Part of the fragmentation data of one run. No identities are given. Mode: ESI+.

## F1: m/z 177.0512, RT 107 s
DOMINANT (> 70 %): 141.088
MAJOR (30–70 %): 159.101
MINOR (10–30 %): 81.065, 97.056, 128.948, 142.091, 153.056
TRACE (≤ 10 %): 99.074, 128.979, 167.018

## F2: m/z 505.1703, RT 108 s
DOMINANT (> 70 %): 505.166
MINOR (10–30 %): 185.039, 207.076, 237.034, 356.980
TRACE (≤ 10 %): 233.085, 265.838, 321.056, 335.007, 389.215

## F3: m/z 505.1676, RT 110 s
DOMINANT (> 70 %): 505.170
MINOR (10–30 %): 215.056, 285.117, 337.108, 445.471
TRACE (≤ 10 %): 216.063, 234.962, 317.092, 387.056, 503.282

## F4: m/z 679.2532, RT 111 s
DOMINANT (> 70 %): 365.136
MAJOR (30–70 %): 337.104
MINOR (10–30 %): 338.106, 366.138
TRACE (≤ 10 %): 294.986, 367.137, 414.152, 437.989, 501.995, 554.104

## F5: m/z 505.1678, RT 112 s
DOMINANT (> 70 %): 505.172
MAJOR (30–70 %): 337.106
MINOR (10–30 %): 345.095
TRACE (≤ 10 %): 149.056, 217.078, 334.093, 367.942, 387.075, 451.015, 486.004

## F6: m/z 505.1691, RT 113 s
DOMINANT (> 70 %): 505.171
MINOR (10–30 %): 337.109
TRACE (≤ 10 %): 139.066, 145.044, 231.056, 301.041, 340.053, 343.120, 406.047, 465.966

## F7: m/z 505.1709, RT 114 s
DOMINANT (> 70 %): 505.168
MAJOR (30–70 %): 337.103
MINOR (10–30 %): 137.054, 271.077
TRACE (≤ 10 %): 85.023, 293.134, 334.103, 342.067, 343.117, 425.155

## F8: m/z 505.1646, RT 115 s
DOMINANT (> 70 %): 505.169
MAJOR (30–70 %): 337.102
MINOR (10–30 %): 187.108, 261.103, 265.070, 267.057, 502.287
TRACE (≤ 10 %): 148.055, 181.039, 277.090

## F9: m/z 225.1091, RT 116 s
DOMINANT (> 70 %): 225.110
MINOR (10–30 %): 151.075, 207.095
TRACE (≤ 10 %): 146.960, 152.942, 157.063, 183.100, 187.080, 200.987, 203.056

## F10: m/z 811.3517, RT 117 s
DOMINANT (> 70 %): 811.364
MINOR (10–30 %): 302.069
TRACE (≤ 10 %): 494.084, 536.252, 540.535, 567.095, 573.565, 573.813, 665.289, 743.856

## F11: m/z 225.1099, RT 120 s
DOMINANT (> 70 %): 225.110
MINOR (10–30 %): 113.959
TRACE (≤ 10 %): 123.075, 125.096, 127.073, 149.061, 179.967, 183.088, 207.099

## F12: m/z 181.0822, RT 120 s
DOMINANT (> 70 %): 181.081
MINOR (10–30 %): 159.968
TRACE (≤ 10 %): 81.031, 90.940, 123.076, 137.050, 141.958, 147.043, 151.078, 151.972

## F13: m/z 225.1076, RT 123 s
DOMINANT (> 70 %): 225.108
TRACE (≤ 10 %): 105.029, 149.053, 155.973, 156.993, 166.960, 167.967, 184.956, 200.971, 207.088

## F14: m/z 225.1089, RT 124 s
DOMINANT (> 70 %): 225.109
TRACE (≤ 10 %): 105.027, 126.047, 127.037, 151.079, 160.039, 205.081, 207.100, 209.154, 223.099

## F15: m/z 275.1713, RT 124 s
DOMINANT (> 70 %): 85.035, 215.135
MINOR (10–30 %): 99.052, 160.080, 202.084, 216.141
TRACE (≤ 10 %): 103.043, 194.067, 233.010, 252.913

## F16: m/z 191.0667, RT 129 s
DOMINANT (> 70 %): 144.099
TRACE (≤ 10 %): 162.987, 163.025, 167.958, 167.976, 172.097, 188.053

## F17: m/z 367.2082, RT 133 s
DOMINANT (> 70 %): 365.134
MAJOR (30–70 %): 324.203
MINOR (10–30 %): 347.170, 365.173, 367.206
TRACE (≤ 10 %): 177.099, 243.094, 244.103, 348.174, 351.039

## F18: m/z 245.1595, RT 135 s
DOMINANT (> 70 %): 85.035
MAJOR (30–70 %): 185.126
MINOR (10–30 %): 245.160
TRACE (≤ 10 %): 88.047, 106.034, 171.049, 184.051, 186.128, 211.054, 233.086

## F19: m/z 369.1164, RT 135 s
DOMINANT (> 70 %): 369.120
MINOR (10–30 %): 349.216, 367.147, 367.184
TRACE (≤ 10 %): 125.017, 187.082, 278.097, 293.074, 299.184, 350.147

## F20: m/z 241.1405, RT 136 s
DOMINANT (> 70 %): 241.137
TRACE (≤ 10 %): 99.072, 143.104, 159.033, 178.084, 181.081, 195.108, 197.150, 218.070, 225.114

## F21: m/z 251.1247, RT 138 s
DOMINANT (> 70 %): 251.123
MAJOR (30–70 %): 229.072
TRACE (≤ 10 %): 133.046, 167.061, 169.061, 182.090, 193.063, 202.044, 232.073, 235.068

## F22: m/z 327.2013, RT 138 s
DOMINANT (> 70 %): 89.054, 133.083, 327.201
MAJOR (30–70 %): 177.109
MINOR (10–30 %): 134.087, 239.153
TRACE (≤ 10 %): 149.097, 221.132, 283.172, 325.195

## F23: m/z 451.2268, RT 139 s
DOMINANT (> 70 %): 391.193
MINOR (10–30 %): 267.123, 392.198, 451.227
TRACE (≤ 10 %): 209.082, 251.118, 265.107, 265.141, 268.115, 393.193

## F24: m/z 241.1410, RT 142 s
DOMINANT (> 70 %): 241.140
TRACE (≤ 10 %): 105.029, 121.099, 126.041, 149.129, 155.103, 164.074, 171.113, 183.100, 222.116

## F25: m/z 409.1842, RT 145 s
DOMINANT (> 70 %): 407.190, 409.185
MINOR (10–30 %): 209.076, 223.090, 225.047
TRACE (≤ 10 %): 179.055, 249.111, 275.171, 284.061, 349.182

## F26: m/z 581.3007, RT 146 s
DOMINANT (> 70 %): 271.032, 337.104, 581.302
MAJOR (30–70 %): 267.154, 579.174
MINOR (10–30 %): 156.009, 283.150, 323.155, 338.112, 521.266

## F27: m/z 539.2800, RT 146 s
DOMINANT (> 70 %): 479.248
MAJOR (30–70 %): 271.032
MINOR (10–30 %): 156.007, 181.047, 267.159, 283.152, 480.250, 539.277
TRACE (≤ 10 %): 265.144, 281.137

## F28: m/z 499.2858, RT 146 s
DOMINANT (> 70 %): 456.284, 497.255
MAJOR (30–70 %): 271.032, 499.283
MINOR (10–30 %): 181.043, 273.033, 283.150, 343.119, 479.240, 497.195

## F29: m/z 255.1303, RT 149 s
DOMINANT (> 70 %): 195.098
MINOR (10–30 %): 196.100
TRACE (≤ 10 %): 111.077, 121.079, 168.142, 176.061, 195.047, 199.090, 209.115, 227.018

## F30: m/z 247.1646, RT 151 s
DOMINANT (> 70 %): 247.164
MINOR (10–30 %): 121.095, 155.105, 157.090, 162.061, 183.079, 189.040, 207.057, 213.109, 231.112

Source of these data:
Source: Homo sapiens
Instrument: maXis
Material: skin
Clinical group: healthy
Study: DrugMetabolism
Repository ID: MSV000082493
